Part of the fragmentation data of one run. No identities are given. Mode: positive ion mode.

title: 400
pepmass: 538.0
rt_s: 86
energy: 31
Mz: [245.0, 406.1, 406.8, 529.1]
rel: [100, 5, 45, 6]

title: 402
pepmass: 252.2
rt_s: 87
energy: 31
Mz: [136.1, 162.1, 188.1, 192.1, 206.0, 207.1, 234.1, 235.1]
rel: [37, 32, 7, 13, 60, 5, 100, 11]

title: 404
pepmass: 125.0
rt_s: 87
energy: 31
Mz: [69.2, 79.1, 81.1, 82.1, 84.2, 95.1, 96.1, 97.1, 97.9, 106.5, 107.2, 108.2, 109.1, 125.2]
rel: [58, 27, 26, 40, 26, 9, 48, 100, 26, 28, 92, 25, 6, 20]

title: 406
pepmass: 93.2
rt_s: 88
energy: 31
Mz: [65.1, 66.0, 75.3, 77.1]
rel: [37, 66, 100, 56]

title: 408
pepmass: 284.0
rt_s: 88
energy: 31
Mz: [152.2]
rel: [100]

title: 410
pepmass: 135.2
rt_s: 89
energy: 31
Mz: [89.1]
rel: [100]

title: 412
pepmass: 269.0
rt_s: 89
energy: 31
Mz: [137.2]
rel: [100]

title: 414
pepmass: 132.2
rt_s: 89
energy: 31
Mz: [86.2]
rel: [100]

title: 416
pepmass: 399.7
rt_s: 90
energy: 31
Mz: [135.3, 164.3, 165.2, 166.4, 182.0, 195.3, 207.2, 214.7, 230.1, 237.0, 251.4, 268.7, 280.2, 284.0, 292.4, 328.2, 330.0, 353.3, 354.5, 355.2, 357.0, 363.4, 368.0, 373.2, 380.6, 381.4, 383.1, 391.9]
rel: [19, 19, 26, 47, 29, 78, 21, 21, 21, 33, 19, 41, 28, 24, 27, 51, 32, 24, 48, 25, 18, 35, 49, 33, 100, 40, 47, 100]

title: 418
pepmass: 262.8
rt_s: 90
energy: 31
Mz: [86.1, 87.2, 131.1, 132.2, 148.1, 149.2, 150.2, 152.2, 171.8, 173.0, 174.1, 185.1, 187.0, 204.2, 205.3, 213.0, 216.0, 217.0, 218.0, 219.3, 221.1, 230.2, 230.9, 234.0, 243.9, 245.0, 246.3, 253.5]
rel: [26, 12, 14, 24, 64, 54, 11, 11, 18, 57, 12, 9, 65, 63, 9, 8, 97, 46, 18, 11, 11, 21, 100, 13, 98, 31, 11, 9]

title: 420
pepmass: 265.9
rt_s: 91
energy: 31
Mz: [122.2, 131.3, 132.1, 134.3, 135.2, 150.2, 175.2, 176.1, 190.1, 191.1, 192.1, 201.1, 202.1, 205.1, 219.0, 220.1, 221.1, 222.3, 233.0, 234.0, 235.0, 237.0, 238.1, 247.0, 248.1, 249.0, 251.0, 257.8]
rel: [5, 12, 55, 9, 19, 31, 5, 11, 10, 100, 43, 6, 7, 11, 89, 17, 5, 6, 14, 21, 5, 11, 8, 55, 27, 17, 75, 5]

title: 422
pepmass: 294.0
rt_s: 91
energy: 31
Mz: [276.1]
rel: [100]

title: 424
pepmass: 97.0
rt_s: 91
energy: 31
Mz: [55.2, 69.1, 79.2]
rel: [97, 100, 37]

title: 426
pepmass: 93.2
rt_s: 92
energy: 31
Mz: [57.2, 75.1]
rel: [6, 100]

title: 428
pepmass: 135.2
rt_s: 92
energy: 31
Mz: [89.1]
rel: [100]

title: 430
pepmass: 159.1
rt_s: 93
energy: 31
Mz: [99.1, 100.1, 117.1, 141.0]
rel: [100, 65, 10, 21]

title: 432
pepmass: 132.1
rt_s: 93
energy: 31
Mz: [86.1]
rel: [100]

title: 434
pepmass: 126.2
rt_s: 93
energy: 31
Mz: [109.2]
rel: [100]

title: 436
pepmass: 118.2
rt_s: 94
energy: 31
Mz: [72.1]
rel: [100]

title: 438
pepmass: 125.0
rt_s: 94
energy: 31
Mz: [57.2, 67.2, 68.1, 69.2, 79.1, 81.2, 82.2, 83.1, 84.0, 93.1, 95.1, 96.1, 97.1, 98.2, 106.0, 107.1, 108.8, 109.4, 125.3]
rel: [4, 5, 11, 100, 7, 22, 33, 9, 6, 7, 10, 32, 62, 5, 5, 85, 19, 6, 37]

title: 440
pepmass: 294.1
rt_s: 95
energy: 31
Mz: [276.1]
rel: [100]

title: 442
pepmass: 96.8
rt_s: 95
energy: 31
Mz: [55.1, 69.2, 79.1, 88.0, 97.2]
rel: [29, 77, 100, 5, 12]

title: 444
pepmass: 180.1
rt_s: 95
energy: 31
Mz: [86.2, 110.1, 133.1, 134.2, 135.1, 136.1, 137.1, 138.2, 145.1, 152.2, 153.0, 161.2, 162.1, 163.1, 165.2, 180.2]
rel: [5, 34, 39, 31, 48, 9, 100, 8, 5, 8, 7, 6, 44, 73, 9, 72]

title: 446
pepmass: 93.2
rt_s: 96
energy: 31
Mz: [57.2, 75.1]
rel: [13, 100]

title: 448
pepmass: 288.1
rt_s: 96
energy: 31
Mz: [270.1]
rel: [100]

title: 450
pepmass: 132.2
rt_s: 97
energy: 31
Mz: [86.1]
rel: [100]

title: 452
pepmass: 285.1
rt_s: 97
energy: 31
Mz: [153.1]
rel: [100]

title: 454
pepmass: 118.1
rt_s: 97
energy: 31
Mz: [72.1]
rel: [100]

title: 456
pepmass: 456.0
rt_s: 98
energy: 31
Mz: [223.1, 276.2, 437.5, 438.2, 443.9, 449.7]
rel: [8, 4, 8, 100, 4, 7]

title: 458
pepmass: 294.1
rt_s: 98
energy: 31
Mz: [276.2]
rel: [100]

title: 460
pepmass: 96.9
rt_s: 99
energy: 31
Mz: [55.1, 67.2, 68.1, 69.1, 79.2, 97.3]
rel: [33, 10, 10, 100, 92, 9]

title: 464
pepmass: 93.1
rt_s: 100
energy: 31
Mz: [57.1, 75.0]
rel: [14, 100]

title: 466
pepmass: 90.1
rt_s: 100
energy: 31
Mz: [61.0, 62.1, 72.1]
rel: [16, 40, 100]

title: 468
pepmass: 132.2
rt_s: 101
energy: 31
Mz: [86.1]
rel: [100]

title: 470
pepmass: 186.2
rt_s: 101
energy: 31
Mz: [77.1, 95.1, 104.2, 110.1, 111.2, 120.1, 123.2, 125.2, 126.1, 138.2, 139.2, 140.2, 141.1, 142.1, 143.1, 149.2, 150.3, 151.2, 153.0, 157.1, 158.2, 167.1, 168.3, 169.1, 170.1]
rel: [7, 9, 6, 68, 10, 9, 23, 6, 11, 6, 18, 17, 5, 7, 13, 9, 5, 14, 6, 26, 9, 100, 64, 99, 57]

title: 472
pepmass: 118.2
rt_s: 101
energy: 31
Mz: [72.1]
rel: [100]

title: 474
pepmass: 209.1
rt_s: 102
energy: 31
Mz: [192.2]
rel: [100]

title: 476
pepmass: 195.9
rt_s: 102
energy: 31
Mz: [70.2, 89.1, 90.2, 107.2, 133.1, 134.2, 135.2, 137.2, 138.2, 139.2, 149.2, 150.2, 151.1, 152.2, 153.1, 154.1, 163.2, 164.1, 167.1, 168.2, 177.1, 178.0, 179.2, 187.3, 196.2]
rel: [22, 89, 4, 14, 100, 7, 5, 5, 11, 5, 11, 18, 56, 14, 10, 16, 11, 24, 25, 11, 78, 59, 8, 4, 5]

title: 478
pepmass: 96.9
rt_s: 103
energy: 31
Mz: [55.3, 69.2, 79.2, 97.1]
rel: [34, 100, 77, 6]

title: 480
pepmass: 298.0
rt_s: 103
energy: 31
Mz: [152.2]
rel: [100]

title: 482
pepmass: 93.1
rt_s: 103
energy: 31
Mz: [57.1, 75.1]
rel: [12, 100]

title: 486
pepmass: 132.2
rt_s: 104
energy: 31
Mz: [86.2]
rel: [100]

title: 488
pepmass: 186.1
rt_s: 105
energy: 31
Mz: [77.0, 95.1, 104.1, 110.1, 111.2, 120.1, 123.2, 125.1, 126.1, 138.0, 139.1, 140.1, 142.3, 143.1, 149.1, 151.2, 153.2, 154.1, 157.2, 158.2, 167.1, 168.2, 169.1, 170.0]
rel: [5, 7, 10, 58, 5, 9, 26, 6, 6, 6, 28, 16, 6, 12, 9, 15, 5, 4, 26, 25, 100, 60, 87, 74]

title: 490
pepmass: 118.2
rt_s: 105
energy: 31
Mz: [72.1]
rel: [100]

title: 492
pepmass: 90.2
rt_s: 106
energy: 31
Mz: [61.5, 62.2, 72.1]
rel: [19, 34, 100]

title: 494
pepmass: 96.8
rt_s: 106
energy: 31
Mz: [55.2, 67.0, 68.1, 69.2, 79.0, 97.1]
rel: [36, 4, 5, 64, 100, 4]

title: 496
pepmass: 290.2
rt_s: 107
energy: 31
Mz: [272.1]
rel: [100]

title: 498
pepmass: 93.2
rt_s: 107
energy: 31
Mz: [57.2, 75.1]
rel: [13, 100]

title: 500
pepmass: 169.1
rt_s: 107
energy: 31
Mz: [70.1, 107.1, 109.2, 123.1, 137.0, 140.2, 141.1, 150.3, 151.1, 152.1]
rel: [4, 7, 5, 15, 13, 5, 37, 11, 100, 8]

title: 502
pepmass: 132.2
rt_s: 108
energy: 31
Mz: [86.1]
rel: [100]

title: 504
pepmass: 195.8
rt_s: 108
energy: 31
Mz: [70.1, 89.1, 133.1, 138.2, 151.1, 163.9, 177.1, 178.1]
rel: [7, 24, 24, 7, 12, 100, 17, 11]

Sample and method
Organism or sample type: Rattus norvegicus
Acquired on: Thermo Q Exactive Orbitrap
Method: positive mode, reversed phase C18-PFP
Material: brain tissue
Run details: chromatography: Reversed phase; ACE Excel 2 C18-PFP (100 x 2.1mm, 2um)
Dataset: Cocaine administration and withdrawal
Accession: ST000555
